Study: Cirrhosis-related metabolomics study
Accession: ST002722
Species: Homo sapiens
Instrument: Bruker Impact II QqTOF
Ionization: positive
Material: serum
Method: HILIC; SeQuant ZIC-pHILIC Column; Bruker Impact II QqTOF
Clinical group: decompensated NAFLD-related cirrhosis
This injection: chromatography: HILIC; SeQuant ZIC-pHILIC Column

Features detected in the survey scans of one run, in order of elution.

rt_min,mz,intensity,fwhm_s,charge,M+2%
11.17,328.138,5.9e2,29,-,-
11.17,157.017,1.9e3,21,-,-
11.17,966.328,4.9e2,9,-,-
11.20,511.057,1.3e3,9,-,-
11.20,472.684,1.7e3,10,2,-
11.20,944.361,1.1e3,13,-,-
11.20,155.043,6.7e2,6,-,-
11.20,235.050,5.0e2,5,-,-
11.25,140.002,7.0e2,27,-,-
11.25,733.338,4.6e2,5,-,-
11.26,119.089,4.3e2,7,-,-
11.28,125.071,5.6e2,8,-,-
11.28,158.012,4.1e2,8,-,-
11.29,124.087,4.9e2,6,-,-
11.33,623.125,8.3e2,9,-,-
11.34,640.149,1.1e3,10,-,-
11.34,733.835,5.7e2,13,-,-
11.34,645.104,5.0e2,5,-,-
11.35,367.150,5.9e2,12,-,-
11.35,262.129,5.2e2,3,-,-
11.36,83.022,5.2e2,3,-,-
11.37,220.082,8.2e2,20,-,-
11.44,212.095,7.0e2,18,-,-
11.44,228.196,5.0e2,9,-,-
11.47,132.102,8.3e2,17,-,-
11.49,124.087,8.9e2,8,-,-
11.50,203.076,7.0e2,19,-,-
11.50,119.090,5.4e2,6,-,-
11.51,295.149,8.6e2,13,-,-
11.51,344.133,5.5e2,5,-,-
11.55,201.984,8.0e2,7,-,-
11.55,221.087,5.6e2,11,-,-
11.59,332.144,5.0e2,3,-,-
11.60,140.002,5.2e2,7,-,-
11.62,132.102,5.8e2,7,-,-
11.64,217.039,6.7e2,4,-,-
11.66,304.161,6.8e2,10,-,-
11.66,124.087,6.0e2,8,-,-
11.72,276.157,5.4e2,7,-,-
11.74,116.986,6.2e2,15,-,-
11.75,276.153,6.4e2,12,-,-
11.75,217.039,4.4e2,5,-,-
11.79,72.081,4.1e2,7,-,-
11.80,132.101,5.1e2,6,-,-
11.81,116.986,6.4e2,4,-,-
11.84,733.828,4.9e2,5,-,-
11.85,212.094,5.1e2,5,-,-
11.89,198.097,5.2e2,9,-,-
11.89,141.040,4.9e2,12,-,-
11.89,140.002,4.3e2,4,-,-
11.93,116.986,4.9e2,4,-,-
11.96,203.075,4.9e2,6,-,-
12.03,132.102,6.4e2,12,-,-
12.03,102.128,4.4e2,6,-,-
12.05,263.012,2.0e3,16,-,-
12.05,151.984,6.6e2,8,-,-
12.05,159.050,6.2e2,16,-,-
12.07,158.998,4.6e2,8,-,-
12.08,733.331,7.0e2,27,2,-
12.10,243.028,1.6e3,12,-,-
12.11,212.094,6.1e2,8,-,-
12.11,217.038,4.9e2,7,-,-
12.23,198.097,6.3e2,6,-,-
12.23,158.996,4.7e2,9,-,-
12.25,315.231,4.8e2,5,-,-
12.26,102.128,5.3e2,9,-,-
12.29,298.053,1.2e3,14,-,-
12.29,171.095,4.2e2,7,-,-
12.30,81.031,3.9e2,9,-,-
12.33,162.112,6.3e2,24,-,-
12.36,198.096,4.7e2,3,-,-
12.37,125.071,7.6e2,10,-,-
12.41,282.120,4.7e2,5,-,-
12.45,228.196,4.7e2,5,-,-
12.52,311.200,5.8e2,8,-,-
12.52,158.997,6.4e2,15,-,-
12.52,200.040,5.4e2,18,-,-
12.53,159.050,8.4e2,15,-,-
12.55,175.028,5.9e2,11,-,-
12.56,102.128,4.7e2,5,-,-
12.57,178.059,2.0e3,33,-,-
12.58,332.140,5.4e2,4,-,-
12.61,733.832,4.1e2,8,-,-
12.62,83.022,1.2e3,18,-,-
12.62,141.040,4.8e2,8,-,-
12.62,212.093,4.0e2,5,-,-
12.63,159.050,5.5e2,3,-,-
12.67,116.986,4.4e2,8,-,-
12.67,125.071,5.5e2,9,-,-
12.69,116.071,6.5e2,33,-,-
12.71,162.112,5.4e2,11,-,-
12.74,313.216,1.0e3,10,-,-
12.77,478.011,1.5e3,7,-,-
12.77,137.983,1.5e3,16,-,-
12.77,707.996,1.3e3,9,-,-
12.77,230.995,1.2e3,8,-,-
12.77,822.990,1.1e3,8,-,-
12.77,314.224,9.6e2,14,-,-
12.77,363.016,7.1e2,9,-,-
12.77,535.510,6.8e2,7,-,-
12.77,159.051,4.2e2,9,-,-
12.80,593.005,2.0e3,7,-,-
12.80,311.199,1.8e3,17,-,-
12.80,248.021,1.8e3,9,-,-
12.80,295.168,1.2e3,11,-,-
12.80,135.024,1.1e3,9,-,-
12.80,937.984,1.1e3,8,-,-
12.80,650.502,1.1e3,7,-,-
12.80,116.002,1.0e3,10,-,-
12.80,329.210,7.9e2,9,-,-
12.80,102.128,6.7e2,19,-,-
12.80,652.983,6.4e2,7,-,-
12.85,198.097,6.4e2,7,-,-
12.85,482.967,5.1e2,12,-,-
12.86,312.203,6.9e2,10,-,-
12.86,942.938,5.8e2,10,-,-
12.88,827.950,5.7e2,9,-,-
12.88,712.949,4.4e2,8,-,-
12.90,212.095,7.4e2,9,-,-
12.92,252.976,5.1e2,2,-,-
12.93,309.129,1.9e3,6,-,-
12.93,162.112,4.7e2,10,-,-
12.93,329.213,4.7e2,3,-,-
12.94,147.076,1.7e3,7,-,-
12.96,130.050,1.3e3,6,-,-
12.96,228.195,6.4e2,8,-,-
13.03,159.050,5.2e2,9,-,-
13.08,125.071,5.3e2,6,-,-
13.10,81.031,5.9e2,4,-,-
13.14,111.056,2.0e3,84,-,-
13.17,159.050,5.3e2,12,-,-
13.17,102.129,4.6e2,4,-,-
13.18,140.069,3.9e2,5,-,-
13.20,228.195,5.0e2,10,-,-
13.22,315.233,6.1e2,9,-,-
13.22,119.090,4.7e2,12,-,-
13.22,141.040,5.2e2,3,-,-
13.24,116.986,4.9e2,6,-,-
13.26,131.118,4.6e2,5,-,-
13.32,158.997,6.1e2,11,-,-
13.32,98.975,2.0e3,36,-,-
13.32,130.050,5.7e2,4,-,-
13.32,81.031,5.6e2,20,-,-
13.33,241.031,6.8e2,12,-,-
13.34,733.330,5.9e2,6,-,-
13.34,264.217,4.8e2,5,-,-
13.36,178.059,2.4e3,56,-,-
13.42,179.129,7.1e2,17,-,-
13.44,102.128,7.0e2,10,-,-
13.47,264.216,5.7e2,7,-,-
13.47,733.332,5.4e2,6,2,-
13.50,175.028,7.7e2,36,-,-
13.50,159.050,4.9e2,4,-,-
13.54,158.996,5.6e2,6,-,-
13.55,125.071,5.7e2,17,-,-
13.63,158.996,4.1e2,5,-,-
13.65,241.031,6.3e2,6,-,-
13.65,315.232,5.2e2,12,-,-
13.67,247.210,4.3e2,3,-,-
13.67,200.040,8.2e2,79,-,-
13.69,159.050,4.9e2,3,-,-
13.69,311.198,5.8e2,7,-,-
13.70,733.331,5.5e2,7,-,-
13.70,241.030,4.3e2,3,-,-
13.73,81.031,5.9e2,6,-,-
13.74,217.037,4.1e2,4,-,-
13.75,315.233,5.4e2,6,-,-
13.79,116.071,4.2e2,10,-,-
13.81,264.215,4.4e2,2,-,-
13.82,733.831,4.1e2,8,-,-
13.84,108.056,1.0e3,9,-,-
13.84,125.071,7.3e2,4,-,-
13.84,733.330,5.6e2,9,-,-
13.87,119.090,6.2e2,5,-,-
13.92,159.050,5.6e2,4,-,-
13.97,203.052,7.1e2,15,-,-
13.99,131.118,6.2e2,3,-,-
14.00,175.028,6.3e2,16,-,-
14.00,116.071,5.5e2,9,-,-
14.00,733.328,4.6e2,3,2,-
14.03,311.199,6.5e2,12,-,-
14.09,81.031,4.4e2,5,-,-
14.12,159.051,4.6e2,7,-,-
14.13,217.037,4.6e2,3,-,-
14.15,158.997,5.2e2,7,-,-
14.18,203.053,7.1e2,21,-,-
14.18,141.040,5.7e2,3,-,-
14.19,264.218,4.6e2,5,-,-
14.21,315.231,6.4e2,21,-,-
14.29,170.091,5.3e2,12,-,-
14.30,81.031,5.8e2,6,-,-
14.36,224.112,6.3e2,13,-,-
14.42,116.070,5.4e2,27,-,-
14.45,315.233,8.2e2,8,-,-
14.45,200.041,6.2e2,10,-,-
14.48,119.090,4.5e2,4,-,-
14.50,733.835,5.4e2,4,-,-
14.52,311.200,6.3e2,19,-,-
14.52,133.098,5.1e2,3,-,-
14.56,158.997,4.5e2,7,-,-
14.57,175.027,8.3e2,29,-,-
14.57,224.111,6.1e2,4,-,-
14.57,264.217,4.6e2,12,-,-
14.59,102.127,4.9e2,5,-,-
14.60,315.233,5.3e2,7,-,-
14.61,81.031,5.0e2,4,-,-
14.65,733.331,6.7e2,33,-,-
14.65,204.154,4.5e2,3,-,-
14.66,190.163,7.5e2,10,-,-
14.73,130.087,5.5e2,20,-,-
14.76,329.212,3.9e2,4,-,-
14.77,388.231,5.5e2,7,-,-
14.78,315.232,7.7e2,13,-,-
14.81,205.154,8.3e2,15,-,-
14.82,102.128,6.6e2,8,-,-
14.84,203.052,5.3e2,11,-,-
14.90,203.150,1.0e3,10,-,-
14.90,175.028,5.7e2,8,-,-
14.92,147.113,5.0e2,3,-,-
14.92,132.102,4.5e2,5,-,-
14.96,264.219,5.4e2,5,-,-
14.98,81.031,5.5e2,8,-,-
15.03,133.098,5.6e2,9,-,-
15.03,116.985,3.4e2,3,-,-
15.07,73.065,4.8e2,3,-,-
15.10,203.052,6.5e2,14,-,-
15.10,143.055,5.6e2,4,-,-
15.11,434.071,8.7e2,26,-,-
15.11,315.232,7.8e2,25,-,-
15.12,315.235,6.4e2,3,-,-
15.12,175.027,5.0e2,3,-,-
15.13,264.215,5.4e2,12,-,-
15.15,125.071,5.7e2,4,-,-
15.17,733.332,4.0e2,3,-,-
15.18,311.200,8.0e2,42,-,-
15.19,157.079,3.9e2,4,-,-
15.26,81.031,5.8e2,9,-,-
15.27,116.070,5.7e2,7,-,-
15.35,116.986,7.2e2,8,-,-
15.37,158.996,5.7e2,14,-,-
15.38,183.110,5.7e2,10,-,-
15.40,175.027,4.7e2,6,-,-
15.41,102.128,4.2e2,5,-,-
15.41,125.071,4.3e2,6,-,-
15.46,274.024,5.1e2,5,-,-
15.47,191.138,6.9e2,10,-,-
15.49,102.128,5.4e2,3,-,-
15.49,158.997,4.9e2,2,-,-
15.50,175.118,4.6e2,8,-,-
15.50,487.215,4.1e2,5,-,-
15.51,733.331,5.6e2,3,-,-
15.53,264.215,4.1e2,5,-,-
15.57,329.210,4.7e2,4,-,-
15.60,81.031,4.9e2,4,-,-
15.61,132.102,5.1e2,3,-,-
15.62,175.027,7.3e2,6,-,-
15.65,311.200,7.9e2,34,-,-
15.69,175.119,5.6e2,7,-,-
15.70,315.231,6.6e2,41,-,-
15.70,155.974,6.4e2,26,-,-
15.70,189.135,5.2e2,10,-,-
15.71,203.054,5.1e2,10,-,-
15.73,125.071,4.7e2,3,-,-
15.73,110.071,4.7e2,3,-,-
15.76,329.212,5.9e2,5,-,-
15.77,331.148,1.1e3,9,-,-
15.79,264.216,5.3e2,9,-,-
15.83,158.996,5.3e2,10,-,-
15.84,175.027,8.3e2,18,-,-
15.84,116.986,5.2e2,4,-,-
15.89,102.128,5.9e2,13,-,-
15.89,331.146,5.8e2,3,-,-
15.97,296.152,6.8e2,10,-,-
15.98,310.168,5.4e2,7,-,-
15.98,264.215,4.0e2,8,-,-
16.00,110.071,5.1e2,27,-,-
16.01,189.134,7.0e2,19,-,-
16.07,170.095,5.3e2,6,-,-
16.12,102.055,8.1e2,21,-,-
16.14,161.128,8.5e2,12,-,-
16.17,101.107,9.6e2,10,-,-
16.17,623.376,7.1e2,8,-,-
16.18,212.095,8.3e2,21,-,-
16.20,294.221,1.1e3,12,-,-
16.20,102.091,7.5e2,18,-,-
16.23,85.084,6.5e2,12,-,-
16.25,315.199,8.2e2,20,-,-
16.25,191.077,5.9e2,19,-,-
16.25,119.089,5.5e2,22,-,-
16.26,337.172,1.2e3,16,-,-
16.26,477.270,8.4e2,18,-,-
16.28,264.218,4.7e2,5,-,-
16.35,337.173,1.5e3,14,-,-
16.41,311.197,5.7e2,9,-,-
16.41,81.031,4.6e2,5,-,-
16.42,550.906,8.4e2,16,-,-
16.42,311.204,5.8e2,7,-,-
16.43,279.202,1.1e3,17,-,-
16.44,83.022,1.6e3,13,-,-
16.44,155.974,8.2e2,52,-,-
16.45,567.931,4.5e2,5,-,-
16.51,119.090,5.5e2,5,-,-
16.60,309.155,4.6e2,7,-,-
16.63,435.222,4.6e2,7,-,-
16.68,158.996,6.1e2,16,-,-
16.69,277.012,6.5e2,22,-,-
16.69,173.985,3.6e2,5,-,-
16.71,287.168,6.2e2,7,-,-
16.72,177.007,3.8e2,7,-,-
16.72,116.089,8.5e2,4,-,-
16.79,246.205,1.5e3,25,-,-
16.80,155.974,8.0e2,18,-,-
16.82,311.200,6.6e2,16,-,-
16.86,315.232,5.5e2,13,-,-
16.89,274.187,1.1e3,13,-,-
16.94,158.996,4.5e2,5,-,-
16.98,349.228,8.3e2,5,-,-
17.01,371.213,9.2e2,7,-,-
17.01,82.026,8.5e2,13,-,-
17.06,140.068,1.8e3,10,-,-
17.06,130.098,1.2e3,12,-,-
17.11,240.967,1.9e3,12,-,-
17.11,179.090,1.2e3,21,-,-
17.11,369.073,6.5e2,9,-,-
17.16,896.990,1.9e3,18,-,-
17.16,821.996,1.8e3,12,2,-
17.16,698.994,1.7e3,12,-,-
17.16,978.999,1.7e3,22,-,-
17.16,657.990,1.6e3,18,-,-
17.16,301.085,1.3e3,21,-,-
17.16,344.984,1.0e3,31,-,-
17.16,706.994,7.3e2,40,-,-
17.16,177.061,7.2e2,46,-,-
17.16,262.982,6.5e2,75,-,-
17.21,780.996,2.0e3,12,-,-
17.21,623.997,1.9e3,54,2,-
17.21,706.503,1.5e3,51,-,-
17.21,665.500,1.2e3,51,-,-
17.21,904.001,1.2e3,51,2,-
17.21,547.097,1.1e3,15,-,-
17.21,863.498,9.8e2,12,-,-
17.21,629.100,9.7e2,15,-,-
17.21,128.953,6.2e2,57,-,-
17.27,383.090,2.0e3,22,-,-
17.27,465.094,1.5e3,21,-,-
17.27,556.994,6.0e2,18,-,-
17.32,911.509,1.7e3,48,-,-
17.32,228.983,7.7e2,57,-,-
17.32,104.937,6.4e2,22,-,-
17.37,811.014,9.7e2,42,-,-
17.42,714.010,1.9e3,42,-,-
17.42,502.995,1.7e3,54,-,-
17.42,1002.356,1.5e3,33,-,-
17.42,165.013,9.7e2,48,-,-
17.42,163.034,7.7e2,48,-,-
17.42,256.988,7.5e2,25,-,-
17.42,714.511,7.1e2,36,-,-
17.42,843.690,6.6e2,18,-,-
17.42,639.518,5.9e2,33,-,-
17.47,104.980,2.0e3,42,-,-
17.47,556.007,2.0e3,37,2,-
17.47,948.360,1.1e3,27,-,-
17.47,898.356,1.0e3,36,-,-
17.47,888.677,6.3e2,39,-,-
17.47,788.353,6.3e2,18,-,-
17.47,986.506,5.6e2,30,-,-
17.47,811.352,5.4e2,27,-,-
17.47,557.001,4.5e2,45,-,-
17.52,897.690,2.1e3,30,-,-
17.52,952.359,1.9e3,33,3,-
17.52,870.508,1.8e3,48,2,-
17.52,870.353,1.7e3,33,3,-
17.52,975.022,1.5e3,33,3,-
17.52,843.359,1.5e3,33,-,-
17.52,952.511,1.4e3,48,2,-
17.52,1002.690,1.1e3,37,-,-
17.52,925.694,1.1e3,30,-,-
17.52,970.347,9.7e2,37,3,-
17.52,921.021,9.5e2,30,-,-
17.52,515.300,5.4e2,21,-,-
17.57,920.354,1.8e3,39,-,-
17.57,925.358,1.7e3,27,-,-
17.57,979.693,1.7e3,27,3,-
17.57,898.019,1.5e3,21,-,-
17.57,920.687,1.3e3,37,-,-
17.57,926.521,1.1e3,22,2,-
17.57,815.689,1.1e3,27,3,-
17.57,888.347,1.1e3,42,-,-
17.57,433.161,8.4e2,27,-,-
17.57,783.679,8.2e2,21,-,-
17.57,447.021,7.4e2,27,-,-
17.57,861.014,7.2e2,42,3,-
17.57,916.009,6.9e2,31,-,-
17.57,998.024,6.8e2,21,-,-
17.57,597.188,6.3e2,30,-,-
17.57,679.205,5.4e2,15,-,-
17.62,268.976,2.4e3,21,-,-
17.62,631.506,2.4e3,48,-,-
17.62,186.976,2.2e3,27,-,-
17.62,947.684,2.1e3,30,-,-
